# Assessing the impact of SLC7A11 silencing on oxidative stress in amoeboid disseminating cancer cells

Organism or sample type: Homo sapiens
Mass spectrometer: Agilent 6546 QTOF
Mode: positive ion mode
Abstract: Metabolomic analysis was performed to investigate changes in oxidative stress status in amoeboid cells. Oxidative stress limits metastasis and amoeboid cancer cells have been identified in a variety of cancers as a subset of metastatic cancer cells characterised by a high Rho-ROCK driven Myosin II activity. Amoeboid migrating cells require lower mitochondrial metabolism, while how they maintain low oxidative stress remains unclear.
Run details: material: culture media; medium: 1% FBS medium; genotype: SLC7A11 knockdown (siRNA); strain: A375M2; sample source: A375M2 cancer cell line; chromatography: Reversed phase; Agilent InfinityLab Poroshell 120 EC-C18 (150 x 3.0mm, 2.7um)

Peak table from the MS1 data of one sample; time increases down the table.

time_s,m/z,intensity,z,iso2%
511,177.062,2.4e4,-,-
511,899.252,1.3e4,1,-
511,379.194,1.2e4,-,-
511,125.539,1.1e4,-,-
511,915.225,1.1e4,1,-
511,132.042,1.0e4,-,-
511,1097.189,9.2e3,1,-
511,108.054,8.5e3,-,-
511,832.016,7.8e3,-,-
511,296.130,7.6e3,-,-
511,267.095,7.1e3,-,-
511,1091.186,6.6e3,1,-
511,481.094,6.0e3,-,-
512,480.097,2.9e4,1,-
512,106.039,2.1e4,-,-
512,905.260,1.7e4,1,-
512,148.049,1.3e4,-,-
512,290.100,1.2e4,-,-
512,195.111,1.2e4,-,-
512,140.001,1.1e4,-,-
512,119.035,9.6e3,-,-
512,921.230,9.2e3,-,-
512,269.111,8.9e3,-,-
512,178.070,8.1e3,-,-
512,486.106,7.8e3,-,-
512,121.990,7.0e3,-,-
512,640.081,6.9e3,-,-
512,255.131,5.9e3,-,-
513,277.114,3.7e4,1,-
513,306.188,1.6e4,-,-
513,293.108,1.4e4,-,-
513,349.136,8.0e3,-,-
513,579.195,7.5e3,-,-
513,138.090,7.4e3,-,-
513,678.036,7.2e3,-,-
513,662.068,7.0e3,-,-
513,694.005,6.1e3,-,-
513,853.994,5.9e3,-,-
514,329.079,1.7e4,-,-
514,480.164,1.1e4,-,-
514,188.072,8.2e3,-,-
515,173.079,2.7e4,-,-
515,102.925,2.3e4,-,-
515,323.132,1.2e4,-,-
515,214.926,1.1e4,-,-
515,469.004,9.8e3,-,-
515,107.048,8.3e3,-,-
515,140.949,7.9e3,-,-
515,218.888,7.1e3,-,-
516,116.940,1.9e4,-,-
516,293.042,1.2e4,-,-
516,345.114,1.2e4,-,-
516,196.915,1.0e4,-,-
516,826.009,7.9e3,-,-
517,103.053,2.7e4,-,-
517,275.105,2.0e4,1,-
517,349.107,1.2e4,-,-
517,242.097,1.1e4,-,-
517,374.139,1.1e4,-,-
517,418.171,9.3e3,-,-
517,298.867,8.4e3,-,-
517,299.059,6.1e3,-,-
518,212.072,4.5e4,1,9
518,491.130,3.6e4,1,12
518,116.069,2.3e4,-,-
518,181.095,1.7e4,-,-
518,297.085,1.6e4,1,-
518,156.064,1.4e4,-,-
518,333.149,1.2e4,1,-
518,417.171,1.2e4,-,-
518,186.147,9.5e3,-,-
518,434.123,8.7e3,-,-
518,300.164,7.7e3,-,-
518,105.044,7.6e3,-,-
518,117.930,6.0e3,-,-
518,235.117,6.0e3,-,-
519,435.632,2.6e4,1,-
519,124.074,2.5e4,-,-
519,361.134,1.9e4,-,-
519,907.201,1.9e4,1,-
519,143.080,1.8e4,-,-
519,438.194,1.3e4,-,-
519,1083.164,1.3e4,1,30
519,427.089,1.2e4,-,-
519,170.079,1.2e4,-,-
519,868.252,1.2e4,-,-
519,361.078,1.2e4,-,-
519,246.045,1.1e4,-,-
519,913.218,1.1e4,1,-
519,473.078,1.0e4,2,-
519,248.061,1.0e4,-,-
519,180.928,9.9e3,-,-
519,561.057,9.6e3,-,-
519,450.154,9.4e3,-,-
519,110.059,9.4e3,-,-
519,537.131,8.8e3,-,-
519,509.136,8.4e3,-,-
519,420.183,7.9e3,-,-
519,364.094,7.4e3,-,-
519,446.116,6.8e3,2,-
519,121.083,6.7e3,-,-
519,476.202,6.7e3,-,-
519,1089.178,6.6e3,-,-
519,890.235,6.4e3,-,-
519,180.034,6.0e3,-,-
519,238.022,5.9e3,-,-
520,158.959,4.4e4,-,-
520,586.101,2.3e4,-,-
520,176.970,2.0e4,-,-
520,468.110,1.6e4,-,-
520,132.101,1.3e4,-,-
520,428.825,1.3e4,-,-
520,106.064,1.2e4,-,-
520,585.370,1.2e4,1,-
520,261.142,1.2e4,-,-
520,419.112,1.0e4,-,-
520,335.103,9.3e3,-,-
520,218.938,9.2e3,-,-
520,244.116,7.7e3,-,-
520,450.101,7.6e3,-,-
520,1105.140,7.3e3,1,-
520,872.275,6.9e3,-,-
520,283.124,6.8e3,-,-
520,198.111,6.2e3,-,-
521,156.079,3.0e4,-,-
521,202.084,2.6e4,-,-
521,236.898,2.1e4,-,-
521,198.939,1.5e4,-,-
521,128.048,1.0e4,-,-
521,263.144,6.7e3,-,-
522,249.155,2.1e4,-,-
522,246.932,6.7e3,-,-
523,680.102,1.1e4,2,-
523,252.863,9.5e3,-,-
524,431.106,1.4e4,-,-
524,124.060,1.3e4,-,-
524,202.923,1.1e4,-,-
524,679.853,8.3e3,2,-
524,604.142,8.2e3,1,-
524,502.084,8.0e3,-,-
524,455.941,7.2e3,-,-
524,687.993,6.9e3,-,-
524,450.114,6.7e3,-,-
524,893.251,6.3e3,-,-
524,409.938,6.2e3,-,-
525,109.012,2.8e4,-,-
525,284.008,2.7e4,2,-
525,631.158,2.0e4,1,-
525,152.054,1.9e4,-,-
525,166.016,1.9e4,-,-
525,122.044,1.5e4,-,-
525,412.860,1.3e4,-,-
525,615.180,1.3e4,1,30
525,377.994,1.3e4,-,-
525,164.088,1.2e4,-,-
525,150.039,1.2e4,-,-
525,276.019,1.2e4,-,-
525,242.915,1.2e4,-,-
525,871.268,1.1e4,-,-
525,672.027,1.1e4,-,-
525,585.898,9.1e3,-,-
525,258.003,9.1e3,-,-
525,110.974,8.8e3,-,-
525,442.143,8.5e3,-,-
525,461.957,8.1e3,-,-
525,136.006,7.9e3,-,-
525,613.013,7.6e3,-,-
525,569.931,6.9e3,-,-
525,687.999,6.7e3,-,-
525,694.014,6.2e3,-,-
525,529.063,6.2e3,-,-
525,845.066,6.0e3,-,-
526,135.969,3.9e4,-,-
526,353.978,3.8e4,1,-
526,356.012,3.7e4,1,-
526,399.104,3.6e4,-,-
526,164.000,2.4e4,-,-
526,140.069,1.9e4,1,-
526,120.011,1.5e4,-,-
526,152.037,1.1e4,-,-
526,138.021,1.0e4,-,-
526,246.024,9.9e3,-,-
526,742.970,9.7e3,-,-
526,122.027,9.5e3,-,-
526,198.059,8.4e3,-,-
526,338.001,7.4e3,-,-
526,353.099,7.2e3,-,-
526,387.961,6.6e3,-,-
527,249.059,3.0e4,1,-
527,410.165,2.6e4,1,-
527,122.070,2.0e4,-,-
527,181.074,2.0e4,-,-
527,614.023,1.1e4,-,-
527,547.951,9.3e3,-,-
527,100.027,8.8e3,-,-
527,634.072,7.4e3,1,40
527,321.128,7.0e3,-,-
528,384.137,4.5e4,1,21
528,541.210,1.9e4,1,30
528,678.173,1.3e4,1,-
528,771.096,1.0e4,-,-
528,416.087,1.0e4,-,-
528,297.139,7.2e3,-,-
528,244.033,6.7e3,-,-
529,243.049,1.6e4,1,-
529,557.187,1.5e4,1,-
529,409.124,1.5e4,-,-
529,576.077,1.3e4,-,-
529,562.088,1.2e4,-,-
529,598.050,6.9e3,-,-
529,403.027,6.5e3,-,-
529,114.033,6.2e3,-,-
529,374.913,6.2e3,-,-
529,122.035,6.2e3,-,-
529,645.072,6.1e3,-,-
530,141.056,4.1e4,-,-
530,198.951,3.0e4,-,-
530,419.004,2.7e4,1,-
530,140.048,2.4e4,-,-
530,623.093,2.0e4,1,-
530,447.130,1.9e4,1,-
530,431.164,1.7e4,1,-
530,651.217,1.7e4,1,-
530,105.044,1.6e4,-,-
530,594.967,1.4e4,1,-
530,147.070,1.4e4,-,-
530,635.240,1.3e4,1,-
530,1031.268,1.2e4,1,-
530,127.065,1.2e4,-,-
530,206.108,1.2e4,-,-
530,102.045,9.6e3,-,-
530,385.314,9.1e3,-,-
530,604.203,9.1e3,1,-
530,588.224,8.8e3,1,-
530,106.064,7.8e3,-,-
530,321.578,7.5e3,-,-
530,607.114,7.0e3,-,-
530,114.045,6.5e3,-,-
530,157.074,6.1e3,-,-
530,849.155,6.0e3,-,-
531,103.053,3.7e4,1,-
531,105.069,2.9e4,1,-
531,243.039,2.4e4,-,-
531,104.048,1.1e4,-,-
531,160.084,1.0e4,-,-
531,119.075,9.2e3,-,-
531,155.059,7.5e3,-,-
531,295.126,6.9e3,-,-
532,145.091,1.1e4,-,-
532,958.393,9.8e3,2,-
532,456.951,7.4e3,-,-
533,261.142,3.0e4,-,-
533,394.703,1.6e4,2,-
533,443.319,1.4e4,-,-
533,788.397,1.2e4,1,-
533,440.985,7.1e3,-,-
534,360.163,3.3e4,1,-
534,428.150,1.6e4,1,-
534,419.225,1.1e4,-,-
534,130.049,9.8e3,-,-
534,283.124,9.7e3,-,-
534,244.115,9.5e3,-,-
534,405.126,6.9e3,-,-
534,502.996,6.7e3,-,-
534,395.088,6.2e3,-,-
535,444.184,2.0e4,1,-
535,289.086,1.4e4,-,-
535,327.033,1.2e4,-,-
535,319.133,1.0e4,-,-
535,198.111,8.4e3,-,-
536,311.068,2.1e4,1,-
536,216.121,8.0e3,-,-
536,324.129,7.3e3,-,-
536,197.988,6.9e3,-,-
537,213.121,2.3e4,-,-
537,209.127,1.8e4,-,-
537,357.069,1.1e4,-,-
537,352.145,1.0e4,-,-
538,277.114,6.0e3,-,-
539,793.322,3.9e4,1,16
539,479.022,3.2e4,1,-
539,126.061,2.9e4,-,-
539,101.070,2.6e4,-,-
539,545.184,2.2e4,1,-
539,529.210,2.1e4,1,20
539,110.059,2.0e4,-,-
539,179.116,2.0e4,-,-
539,169.096,1.7e4,1,-
539,441.063,1.7e4,1,-
539,721.144,1.7e4,1,-
539,162.048,1.6e4,-,-
539,311.106,1.6e4,1,24
539,113.070,1.5e4,-,-
539,765.328,1.5e4,1,-
539,303.069,1.5e4,-,-
539,494.988,1.3e4,1,-
539,267.063,1.1e4,-,-
539,197.362,1.1e4,-,-
539,501.004,1.1e4,-,-
539,463.046,1.0e4,1,-
539,654.982,1.0e4,-,-
539,443.054,9.8e3,-,-
539,225.121,9.7e3,-,-
539,152.069,8.7e3,-,-
539,142.085,8.2e3,-,-
539,1073.398,8.1e3,-,-
539,197.378,7.7e3,3,-
539,1057.419,7.6e3,-,-
539,716.210,7.5e3,-,-
539,676.966,6.9e3,-,-
539,765.111,6.6e3,-,-
539,670.949,6.4e3,-,-
539,197.430,6.0e3,-,-
540,141.065,4.3e4,-,-
540,507.227,3.1e4,1,18
540,809.291,2.2e4,1,-
540,699.165,2.1e4,1,-
540,155.080,2.1e4,-,-
540,787.309,1.9e4,1,-
540,815.308,1.9e4,1,-
540,633.003,1.5e4,1,-
540,115.085,1.2e4,-,-
540,128.069,1.2e4,-,-
540,108.080,1.0e4,-,-
540,327.084,1.0e4,-,-
540,127.122,8.8e3,-,-
540,737.113,8.3e3,1,-
540,743.127,8.2e3,-,-
540,349.065,7.4e3,-,-
540,485.036,6.6e3,-,-
540,125.070,6.5e3,-,-
541,100.075,7.4e3,-,-
541,457.088,6.8e3,-,-
542,171.111,1.0e4,-,-
543,497.188,6.9e3,-,-
543,109.942,6.1e3,-,-
544,211.142,3.5e4,-,-
544,180.070,1.7e4,-,-
544,123.078,7.9e3,-,-
544,119.015,6.0e3,-,-
545,390.878,2.6e4,-,-
545,116.940,2.6e4,-,-
545,102.924,2.4e4,-,-
545,214.926,1.2e4,-,-
545,246.933,6.7e3,-,-
545,374.901,6.4e3,-,-
546,694.861,1.5e4,2,-
546,223.140,1.4e4,-,-
546,180.928,1.3e4,-,-
546,694.611,1.1e4,2,-
546,218.938,9.5e3,-,-
546,450.807,8.0e3,-,-
547,236.898,3.4e4,-,-
547,450.154,1.4e4,1,-
547,198.939,1.4e4,1,19
547,164.984,9.8e3,-,-
547,561.517,8.1e3,-,-
547,561.717,6.8e3,-,-
548,218.887,1.0e4,-,-
548,140.949,8.3e3,-,-
548,599.385,7.5e3,-,-
548,730.901,6.7e3,2,-
548,244.152,6.6e3,-,-
548,258.879,6.5e3,-,-
549,176.970,2.7e4,-,-
549,428.825,1.5e4,-,-
549,249.165,1.4e4,-,-
549,134.095,1.3e4,-,-
549,298.868,1.3e4,-,-
549,434.841,8.4e3,-,-
549,117.930,8.0e3,-,-
549,126.935,7.2e3,-,-
550,634.346,2.0e4,2,-
550,634.094,1.9e4,2,-
550,295.126,1.3e4,-,-
550,166.084,1.2e4,-,-
550,722.960,8.7e3,-,-
550,723.163,7.6e3,-,-
550,227.173,6.9e3,-,-
550,845.119,6.5e3,3,-
550,640.091,6.5e3,-,-
551,120.080,4.1e4,1,-
551,346.137,9.0e3,-,-
552,680.188,1.4e4,1,15
552,669.701,7.8e3,3,-
553,353.066,3.1e4,-,-
553,347.050,2.9e4,-,-
553,395.920,2.6e4,-,-
553,331.072,1.8e4,1,-
553,401.937,1.2e4,-,-
553,518.106,1.1e4,-,-
553,182.020,9.6e3,-,-
553,496.111,7.6e3,-,-
553,407.953,5.9e3,-,-
554,122.044,3.3e4,-,-
554,220.933,3.3e4,-,-
554,506.070,1.9e4,1,-
554,357.073,1.8e4,-,-
554,538.977,1.5e4,-,-
554,363.159,1.4e4,-,-
